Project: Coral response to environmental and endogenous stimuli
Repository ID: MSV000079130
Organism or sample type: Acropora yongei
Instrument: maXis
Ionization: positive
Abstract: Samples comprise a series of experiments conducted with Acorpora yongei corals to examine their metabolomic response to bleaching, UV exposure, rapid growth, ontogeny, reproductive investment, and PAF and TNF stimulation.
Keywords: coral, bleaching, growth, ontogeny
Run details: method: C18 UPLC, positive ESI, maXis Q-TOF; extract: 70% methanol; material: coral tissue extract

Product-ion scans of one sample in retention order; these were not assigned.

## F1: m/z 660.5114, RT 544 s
Mass:
598.4584 520.4996 519.4985 518.4929 501.4901 500.4818 446.4440 280.2607 263.2564 262.2527 245.2246 147.1177 123.1138 105.0706
rel_int:
0.052 0.077 0.497 1.000 0.287 0.471 0.039 0.168 0.161 0.447 0.038 0.050 0.045 0.050

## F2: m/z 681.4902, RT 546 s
Mass:
681.4942 639.4544 638.4467 558.4886 541.4780 540.4728 518.4852 462.9094 417.3030 321.8717 165.0166 164.0077 145.9967 120.9695
rel_int:
0.458 0.240 0.288 0.172 0.183 1.000 0.087 0.060 0.067 0.069 0.062 0.376 0.062 0.102

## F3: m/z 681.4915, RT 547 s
Mass:
681.4880 639.4515 638.4510 558.4865 541.4774 540.4694 430.3034 395.2557 226.9529 200.9553 181.0785 166.0175 164.0078 163.1148
rel_int:
0.532 0.367 0.711 0.237 0.630 1.000 0.188 0.191 0.202 0.269 0.205 0.188 0.477 0.176

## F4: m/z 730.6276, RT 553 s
Mass:
564.2812 395.2998 394.3000 393.2960 363.1630 361.3221 360.3241 354.8561 334.1982 324.8884 294.9321 281.1626 184.0722 158.9680
rel_int:
0.061 0.103 0.572 1.000 0.063 0.064 0.059 0.059 0.058 0.064 0.062 0.061 0.069 0.097

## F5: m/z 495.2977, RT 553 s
Mass:
495.2978 450.3894 428.7444 393.2919 381.2144 323.2297 309.8010 270.3237 223.9201 211.9781 196.1322 195.1357 181.0839 158.9630
rel_int:
1.000 0.034 0.036 0.034 0.048 0.036 0.041 0.034 0.039 0.046 0.049 0.046 0.040 0.138

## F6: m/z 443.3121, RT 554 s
Mass:
443.3127 441.5304 413.2966 412.2854 411.2872 390.3121 389.2985 354.2079 251.0384 227.0250 181.0840 179.1396 137.0987 133.0994
rel_int:
1.000 0.146 0.189 0.604 0.852 0.149 0.170 0.142 0.146 0.189 0.136 0.313 0.232 0.192

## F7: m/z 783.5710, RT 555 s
Mass:
781.5522 764.5577 446.8951 445.3230 443.3121 415.2706 414.2717 413.2682 395.3002 394.2973 393.2991 379.9178 204.0417 184.0735
rel_int:
0.079 0.148 0.075 0.047 0.083 0.048 0.169 0.529 0.113 0.227 1.000 0.077 0.047 0.564

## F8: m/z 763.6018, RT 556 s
Mass:
752.0314 608.7937 421.9105 395.3050 394.2983 393.3596 393.2968 356.9159 353.9197 243.0219 216.9277 200.9518 185.0771 184.0735
rel_int:
0.040 0.044 0.038 0.086 0.164 0.048 0.954 0.036 0.043 0.037 0.037 0.059 0.052 1.000

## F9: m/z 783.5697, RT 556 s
Mass:
783.5770 780.5282 765.5812 764.5490 725.4415 422.2258 414.2704 413.2653 394.2999 393.2949 320.8549 200.9527 184.0727 124.9969
rel_int:
0.194 0.197 0.288 0.156 0.151 0.148 0.234 0.345 0.313 1.000 0.151 0.167 0.962 0.172

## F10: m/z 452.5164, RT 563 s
Mass:
452.5185 450.2881 436.3310 423.4041 413.2746 378.3986 377.1917 371.1595 316.1594 242.2902 239.0146 228.9933 184.8932 107.9719
rel_int:
1.000 0.075 0.058 0.073 0.077 0.082 0.072 0.070 0.077 0.095 0.058 0.073 0.067 0.072

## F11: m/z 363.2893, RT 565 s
Mass:
305.2188 277.1260 275.2078 241.2721 226.9546 179.1426 173.1284 169.0986 158.9634 146.1085 135.0789 123.0790 119.0841 109.0644
rel_int:
1.000 0.436 0.527 0.500 0.627 0.781 0.509 0.445 0.482 0.518 0.473 0.972 0.509 0.536

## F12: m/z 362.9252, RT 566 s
Mass:
361.2410 308.2373 307.1097 306.2141 273.1681 251.1172 226.9515 193.1476 180.1452 179.1422 158.9644 139.1523 136.0869 123.1158
rel_int:
0.488 0.217 0.226 0.217 0.222 0.240 0.425 0.217 0.235 0.258 1.000 0.226 0.294 0.267

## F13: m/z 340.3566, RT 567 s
Mass:
340.3577 338.1715 301.0778 271.1748 267.1198 219.1509 209.9314 200.9720 184.8903 126.0969
rel_int:
1.000 0.061 0.115 0.082 0.110 0.078 0.045 0.072 0.090 0.086

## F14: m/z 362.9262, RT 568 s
Mass:
361.2431 325.2146 313.2324 295.2190 275.2009 227.9522 226.9544 159.9605 158.9637 149.0190 137.0962 122.9766 107.9655 90.9729
rel_int:
0.449 0.116 0.169 0.119 0.119 0.121 0.174 0.140 1.000 0.113 0.132 0.121 0.142 0.116

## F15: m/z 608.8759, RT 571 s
Mass:
402.2827 382.1870 340.2066 336.9319 276.2658 251.1428 249.1913 242.1047 228.2113 211.1651 201.9528 200.9532 184.0826 153.0894
rel_int:
0.141 0.149 0.163 0.184 0.141 0.179 0.138 0.163 0.144 0.173 0.144 1.000 0.165 0.149

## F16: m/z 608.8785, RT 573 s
Mass:
492.7704 398.8605 347.1605 329.2542 269.9443 226.9500 221.1621 205.2008 202.9573 200.9533 169.1348 158.9677 150.1329 98.9854
rel_int:
0.144 0.157 0.152 0.144 0.149 0.280 0.187 0.168 0.155 1.000 0.173 0.147 0.147 0.163

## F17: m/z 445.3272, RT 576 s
Mass:
445.3251 443.3289 415.3069 414.3083 413.3015 392.3496 380.1741 377.1651 302.1845 297.1136 226.9472 179.1371 158.9632 107.9673
rel_int:
0.331 0.267 0.151 0.289 1.000 0.158 0.141 0.154 0.141 0.148 0.148 0.228 0.141 0.386

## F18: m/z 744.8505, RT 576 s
Mass:
540.8996 478.5222 461.2798 362.9283 336.9294 320.1532 306.9043 268.9660 226.9502 202.9551 200.9525 186.0833 184.0724 125.0023
rel_int:
0.158 0.167 0.167 0.173 0.231 0.170 0.161 0.158 0.213 0.152 1.000 0.340 0.568 0.219

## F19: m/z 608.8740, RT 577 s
Mass:
466.5392 405.8399 393.2962 344.2525 336.9242 282.1080 268.9580 268.9352 226.9562 201.9544 200.9501 150.1317 135.0027 129.9816
rel_int:
0.161 0.164 0.155 0.173 0.316 0.164 0.192 0.234 0.152 0.271 1.000 0.182 0.170 0.173

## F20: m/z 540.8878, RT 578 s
Mass:
539.3241 538.2755 391.9515 334.8318 329.1570 294.8640 285.1815 275.1585 268.9318 252.8739 201.9526 200.9544 134.9981 132.9640
rel_int:
0.159 0.125 0.118 0.124 0.108 0.092 0.098 0.086 0.102 0.096 0.122 1.000 0.108 0.106

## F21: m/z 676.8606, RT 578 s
Mass:
607.4050 532.5036 503.3679 498.8328 446.3275 404.9282 378.9179 360.3131 336.9283 217.9451 200.9514 197.9762 158.9646 107.9678
rel_int:
0.149 0.149 0.174 0.154 0.177 0.200 0.143 0.163 0.357 0.163 1.000 0.140 0.169 0.171

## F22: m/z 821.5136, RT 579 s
Mass:
821.5138 816.6062 763.5189 763.4779 650.8898 543.2913 520.3536 519.2986 430.9343 354.8890 352.9185 294.9383 226.9506 184.0729
rel_int:
1.000 0.063 0.087 0.107 0.077 0.078 0.074 0.072 0.074 0.064 0.071 0.111 0.173 0.197

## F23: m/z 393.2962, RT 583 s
Mass:
393.2914 375.2044 333.2825 301.2582 261.1145 240.9233 223.9353 190.9195 179.0652 158.9658 149.0243 129.9840 120.9855 118.9800
rel_int:
0.284 0.449 0.523 0.395 0.349 0.330 0.294 0.541 0.449 0.431 1.000 0.422 0.532 0.514

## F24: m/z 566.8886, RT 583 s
Mass:
519.5661 500.7775 482.2649 349.2407 319.2247 295.0180 277.1397 252.8804 249.1096 243.0656 226.9522 200.9641 158.9632 90.9770
rel_int:
0.108 0.167 0.126 0.148 0.138 0.111 0.143 0.249 0.121 0.130 1.000 0.135 0.286 0.163

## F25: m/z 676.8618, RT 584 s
Mass:
544.4389 432.3666 383.3118 337.9333 336.9205 323.1945 321.8720 320.2567 270.9798 265.9647 226.9773 226.9494 200.9513 158.9647
rel_int:
0.080 0.094 0.078 0.147 0.130 0.086 0.185 0.095 0.150 0.111 0.085 0.171 1.000 0.114

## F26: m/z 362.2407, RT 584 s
Mass:
362.2390 360.4341 347.1646 232.0695 231.0671 230.0565 226.9508 204.1760 165.9254 158.9617 122.9813 90.9785
rel_int:
1.000 0.054 0.059 0.112 0.076 0.073 0.078 0.111 0.033 0.120 0.094 0.102

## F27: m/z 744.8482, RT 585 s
Mass:
742.5764 650.8513 480.5311 404.9062 399.2465 393.3001 338.8569 336.9260 326.8898 270.8641 244.9275 226.9513 200.9518 184.0716
rel_int:
0.160 0.172 0.172 0.160 0.160 0.178 0.155 0.476 0.169 0.166 0.175 0.246 0.553 1.000

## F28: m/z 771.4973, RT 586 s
Mass:
771.5062 703.4629 603.2435 563.5259 543.2879 531.8862 362.9321 313.2050 294.9380 228.9545 226.9510 210.9915 185.0694 184.0726
rel_int:
1.000 0.117 0.113 0.165 0.124 0.139 0.163 0.121 0.219 0.143 0.236 0.115 0.167 0.362

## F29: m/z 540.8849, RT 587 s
Mass:
538.3969 520.5720 475.3005 404.9171 337.9774 336.9241 280.8952 270.9814 268.9475 234.9397 226.9475 211.7750 200.9526 173.0862
rel_int:
0.100 0.100 0.098 0.145 0.098 0.382 0.212 0.335 0.100 0.094 0.186 0.112 1.000 0.094

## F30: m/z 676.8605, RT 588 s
Mass:
673.4841 617.5049 560.6790 466.5466 412.8557 391.3243 373.1245 336.9258 311.1506 270.9864 265.9825 226.9492 200.9507 177.1656
rel_int:
0.169 0.218 0.179 0.199 0.169 0.182 0.189 0.378 0.182 0.248 0.176 0.260 1.000 0.199

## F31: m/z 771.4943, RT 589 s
Mass:
771.4924 768.5762 703.2117 602.7913 561.5551 498.4335 430.9072 339.3467 321.8706 294.9502 243.9341 226.9506 184.0703 158.9651
rel_int:
0.263 0.166 0.151 0.160 0.160 0.157 0.311 0.160 0.157 0.239 0.196 1.000 0.607 0.441

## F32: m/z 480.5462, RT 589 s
Mass:
480.5497 430.3063 406.3104 397.3386 353.1925 350.2365 309.1664 242.2854 210.1589 207.0947 191.0617 158.9651 129.9879 107.9633
rel_int:
1.000 0.063 0.067 0.070 0.085 0.080 0.066 0.091 0.078 0.066 0.073 0.066 0.073 0.066

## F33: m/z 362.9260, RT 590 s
Mass:
346.8979 263.1638 232.0515 227.9678 226.9540 195.1666 179.1397 158.9621 150.1269 140.0790 122.9835 109.0687 104.9699 90.9790
rel_int:
0.193 0.241 0.325 0.259 0.675 0.259 0.699 1.000 0.259 0.223 0.253 0.331 0.247 0.398

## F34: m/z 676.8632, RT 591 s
Mass:
606.4053 505.2274 438.1461 429.2191 404.9140 402.2188 336.9283 334.8065 277.0072 268.9416 252.8709 226.9484 200.9528 128.9491
rel_int:
0.136 0.133 0.169 0.174 0.412 0.148 0.288 0.150 0.140 0.264 0.220 0.172 1.000 0.145

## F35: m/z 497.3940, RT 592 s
Mass:
497.3955 494.5525 455.3431 328.2552 238.1143 226.9512 226.8814 223.0636 222.9032 218.9189 195.1082 159.9659 158.9649 123.0409
rel_int:
1.000 0.166 0.176 0.153 0.158 0.232 0.158 0.153 0.168 0.156 0.163 0.222 0.990 0.151

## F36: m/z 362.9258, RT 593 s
Mass:
361.3572 360.3626 360.0552 296.9000 263.2048 230.0590 226.9547 205.1206 204.2550 204.0503 170.9614 159.9629 158.9624 149.1307
rel_int:
0.166 0.187 0.160 0.184 0.166 0.252 0.537 0.178 0.181 0.148 0.139 0.139 1.000 0.154

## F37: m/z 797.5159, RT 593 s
Mass:
797.5078 795.6011 598.8405 529.9080 479.8537 460.8553 456.8481 437.8737 396.8709 393.2910 390.8553 226.9508 200.9465 184.0722
rel_int:
0.202 0.141 0.154 0.141 0.167 0.172 0.156 0.146 0.241 0.138 0.138 0.146 0.180 1.000

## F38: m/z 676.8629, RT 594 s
Mass:
674.4240 607.4033 472.8996 336.9261 334.8855 309.1632 306.8998 232.8972 226.9465 200.9518 190.9161 176.9722 158.9620 135.0046
rel_int:
0.169 0.161 0.138 0.468 0.146 0.151 0.146 0.140 0.228 1.000 0.161 0.140 0.389 0.188

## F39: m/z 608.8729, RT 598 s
Mass:
553.5638 480.5528 352.8310 351.2963 270.9787 268.9399 255.9306 249.1564 226.9528 218.9216 200.9520 184.8879 181.9527 123.0474
rel_int:
0.150 0.186 0.156 0.174 0.150 0.320 0.150 0.171 0.249 0.174 1.000 0.177 0.153 0.174

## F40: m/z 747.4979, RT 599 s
Mass:
747.5056 657.4412 530.8478 420.8725 411.2600 404.9088 361.2535 336.9240 310.9330 306.1056 285.9307 227.9502 226.9451 200.9539
rel_int:
1.000 0.204 0.166 0.183 0.197 0.170 0.194 0.443 0.177 0.173 0.211 0.187 0.183 0.522

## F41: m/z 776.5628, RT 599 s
Mass:
776.5574 717.4340 504.3450 436.8834 367.8422 353.9264 294.9326 280.8952 254.2201 216.9167 200.9488 184.0658 158.9628 120.9633
rel_int:
1.000 0.184 0.205 0.222 0.208 0.260 0.222 0.184 0.177 0.198 0.354 0.188 0.219 0.219

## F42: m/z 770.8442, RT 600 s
Mass:
432.9200 432.8413 430.9151 428.1259 403.1880 362.9293 344.8685 294.9385 227.9573 226.9511 185.0766 184.0749 158.9617 153.0791
rel_int:
0.221 0.142 0.173 0.183 0.148 0.230 0.170 0.331 0.186 1.000 0.205 0.568 0.170 0.151

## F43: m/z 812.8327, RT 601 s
Mass:
808.5701 653.3312 608.8779 558.8864 540.9003 472.9091 462.2547 404.9127 336.9326 243.9411 226.9518 184.0759 175.9734 150.1365
rel_int:
0.177 0.175 0.207 0.172 0.340 0.302 0.189 0.246 0.163 0.287 1.000 0.175 0.195 0.172

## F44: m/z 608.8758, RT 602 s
Mass:
605.4891 605.4003 577.4147 576.3774 413.2654 337.8540 336.9291 320.8694 307.2322 268.9254 200.9517 158.9632 130.9910 129.9862
rel_int:
0.165 0.115 0.134 0.113 0.108 0.129 0.113 0.127 0.115 0.115 1.000 0.127 0.129 0.235

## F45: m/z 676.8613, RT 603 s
Mass:
675.0089 514.8939 456.8401 439.7920 404.9097 365.2173 336.9268 294.9429 270.9607 268.9393 244.1646 227.9492 226.9516 200.9502
rel_int:
0.133 0.125 0.138 0.141 0.210 0.128 0.388 0.120 0.183 0.136 0.138 0.125 0.221 1.000

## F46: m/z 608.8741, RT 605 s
Mass:
573.5225 476.3253 409.2891 404.9243 392.2936 336.9243 334.9951 268.9273 252.8832 244.9146 200.9510 189.1714 181.0837 158.9622
rel_int:
0.143 0.145 0.129 0.116 0.131 0.211 0.143 0.131 0.136 0.136 1.000 0.134 0.113 0.215

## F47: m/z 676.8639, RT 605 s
Mass:
673.5464 614.5021 576.8444 404.9117 333.9505 277.1423 272.8619 271.9783 268.9426 252.8703 226.9491 200.9507 165.0853 135.0001
rel_int:
0.209 0.160 0.169 0.248 0.153 0.160 0.156 0.153 0.203 0.156 0.276 1.000 0.175 0.184

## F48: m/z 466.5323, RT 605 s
Mass:
466.5362 405.2448 404.3759 396.2214 279.1204 272.2245 263.1309 246.8306 242.2879 226.9570 222.8936 221.1204 158.9604 129.9859
rel_int:
1.000 0.054 0.087 0.062 0.080 0.081 0.084 0.068 0.068 0.054 0.049 0.083 0.061 0.049

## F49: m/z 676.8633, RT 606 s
Mass:
425.9495 404.9150 402.9514 338.9323 336.9255 295.9402 280.8980 268.9470 226.9515 216.9347 202.9522 200.9503 158.9620 142.8667
rel_int:
0.106 0.119 0.116 0.104 0.538 0.116 0.114 0.135 0.293 0.121 0.131 1.000 0.117 0.108

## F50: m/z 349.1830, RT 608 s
Mass:
349.1783 294.1942 291.2014 256.2548 229.1377 215.0663 214.0460 179.1367 165.0905 158.9579 153.0546 133.0947 123.0826 109.0997
rel_int:
1.000 0.134 0.122 0.097 0.082 0.061 0.061 0.088 0.088 0.116 0.078 0.118 0.040 0.086

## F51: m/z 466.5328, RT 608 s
Mass:
466.5320 464.9450 464.3008 409.4020 295.1815 294.1566 270.1076 264.1521 242.2869 235.1335 214.2528 196.1767 175.9573 129.9859
rel_int:
1.000 0.124 0.118 0.172 0.177 0.127 0.207 0.160 0.121 0.204 0.121 0.204 0.175 0.151

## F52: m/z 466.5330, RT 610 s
Mass:
466.5344 464.3370 463.3775 390.3423 389.2935 355.2135 329.1758 240.2291 197.9739 158.9633 141.1411 129.9842 128.9561 107.9701
rel_int:
1.000 0.161 0.122 0.161 0.152 0.133 0.172 0.147 0.136 0.125 0.150 0.133 0.175 0.177

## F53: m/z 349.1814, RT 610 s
Mass:
349.1810 347.1726 230.0643 219.0340 179.1480 165.0118
rel_int:
1.000 0.164 0.182 0.112 0.115 0.185

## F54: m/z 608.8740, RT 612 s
Mass:
488.2400 403.9087 387.2535 382.2449 336.9366 295.9343 295.1684 282.8908 270.9864 226.9521 201.9640 200.9521 158.9647 132.9939
rel_int:
0.094 0.113 0.105 0.114 0.105 0.087 0.092 0.094 0.133 0.151 0.094 1.000 0.284 0.100

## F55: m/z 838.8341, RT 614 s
Mass:
692.7767 615.4153 564.8057 498.9095 496.8473 437.8661 430.9117 401.9385 362.9273 259.9158 226.9517 200.9552 173.1178 158.9627
rel_int:
0.187 0.177 0.184 0.475 0.304 0.177 0.378 0.184 1.000 0.221 0.632 0.211 0.197 0.395

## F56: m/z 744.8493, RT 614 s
Mass:
701.4435 676.4939 649.1658 494.5698 404.9103 337.8593 336.9760 336.9231 305.1317 294.9422 226.9491 216.9148 200.9542 184.0787
rel_int:
0.189 0.189 0.223 0.259 0.243 0.262 0.203 1.000 0.186 0.186 0.389 0.206 0.521 0.206

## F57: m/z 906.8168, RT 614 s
Mass:
770.5846 645.5657 566.8630 565.8183 498.9024 480.3516 430.9175 395.9166 395.1725 362.9274 326.0695 245.9467 226.9531 200.9496
rel_int:
0.224 0.282 0.261 0.228 0.452 0.216 0.299 0.212 0.224 0.374 0.220 0.232 1.000 0.208

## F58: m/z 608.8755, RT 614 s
Mass:
588.3940 404.9216 365.1385 336.9255 322.9049 304.1495 268.9387 265.9619 227.9589 226.9536 200.9541 158.9659 135.0046 129.9886
rel_int:
0.133 0.138 0.152 0.234 0.165 0.133 0.138 0.194 0.176 0.210 1.000 0.261 0.146 0.130

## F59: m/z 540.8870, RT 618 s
Mass:
539.3125 538.5939 538.3470 537.3295 482.4111 404.9133 357.1153 336.9288 226.9502 209.0812 202.9513 200.9515 184.8980 140.0382
rel_int:
0.102 0.104 0.116 0.131 0.110 0.121 0.121 0.426 0.114 0.106 0.112 1.000 0.119 0.150

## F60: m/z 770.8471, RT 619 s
Mass:
768.5577 767.5173 731.5007 501.8957 498.8996 430.9098 363.0193 362.9245 360.8801 294.9409 226.9517 206.8951 184.0740 179.0758
rel_int:
0.115 0.159 0.109 0.107 0.229 0.268 0.125 0.336 0.129 0.227 0.596 0.117 1.000 0.109
